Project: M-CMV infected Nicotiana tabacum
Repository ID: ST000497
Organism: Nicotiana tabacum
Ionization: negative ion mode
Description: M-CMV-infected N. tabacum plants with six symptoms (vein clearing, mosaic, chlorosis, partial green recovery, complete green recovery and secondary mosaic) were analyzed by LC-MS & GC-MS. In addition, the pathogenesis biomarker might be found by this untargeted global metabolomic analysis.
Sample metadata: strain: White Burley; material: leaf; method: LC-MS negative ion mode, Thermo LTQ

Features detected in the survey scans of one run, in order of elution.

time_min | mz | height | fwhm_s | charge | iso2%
6.41 | 337.1 | 7.5e2 | 6 | - | -
6.41 | 330.9 | 7.5e2 | 11 | - | -
6.41 | 389.1 | 7.0e2 | 8 | - | -
6.42 | 206.2 | 7.5e2 | 11 | - | -
6.42 | 204.2 | 7.0e2 | 14 | - | -
6.43 | 146.0 | 4.1e3 | 23 | - | -
6.43 | 191.0 | 1.9e3 | 29 | - | -
6.43 | 198.1 | 1.7e3 | 26 | - | -
6.43 | 282.5 | 1.7e3 | 4 | - | -
6.43 | 364.2 | 7.3e2 | 3 | - | -
6.44 | 160.3 | 2.2e3 | 3 | - | -
6.44 | 211.1 | 1.1e3 | 27 | - | -
6.44 | 233.1 | 7.5e2 | 31 | - | -
6.46 | 327.3 | 8.1e2 | 6 | - | -
6.47 | 328.3 | 8.1e2 | 7 | - | -
6.47 | 293.0 | 8.1e2 | 13 | - | -
6.47 | 324.9 | 7.2e2 | 7 | - | -
6.48 | 144.1 | 3.2e3 | 23 | - | -
6.50 | 244.9 | 8.7e2 | 19 | - | -
6.53 | 176.1 | 7.2e2 | 27 | - | -
6.54 | 192.1 | 8.1e2 | 21 | - | -
6.58 | 316.7 | 7.3e2 | 9 | - | -
6.59 | 282.5 | 8.5e2 | 2 | - | -
6.60 | 142.1 | 1.3e3 | 29 | - | -
6.67 | 236.8 | 1.1e3 | 21 | - | -
6.67 | 222.2 | 1.1e3 | 8 | - | -
6.70 | 86.2 | 2.1e3 | 24 | - | -
6.71 | 88.3 | 4.0e3 | 9 | - | -
6.79 | 111.1 | 1.5e3 | 6 | - | -
6.87 | 88.1 | 2.1e3 | 9 | - | -
6.95 | 111.1 | 1.2e3 | 10 | - | -
7.01 | 178.3 | 1.4e3 | 5 | - | -
7.10 | 317.8 | 9.3e2 | 7 | - | -
7.12 | 88.1 | 1.8e3 | 18 | - | -
7.15 | 222.1 | 1.3e3 | 2 | - | -
7.15 | 111.0 | 9.2e2 | 5 | - | -
7.21 | 252.9 | 7.7e2 | 5 | - | -
7.32 | 111.1 | 1.0e3 | 5 | - | -
7.34 | 222.2 | 2.0e3 | 2 | - | -
7.39 | 96.1 | 9.4e2 | 4 | - | -
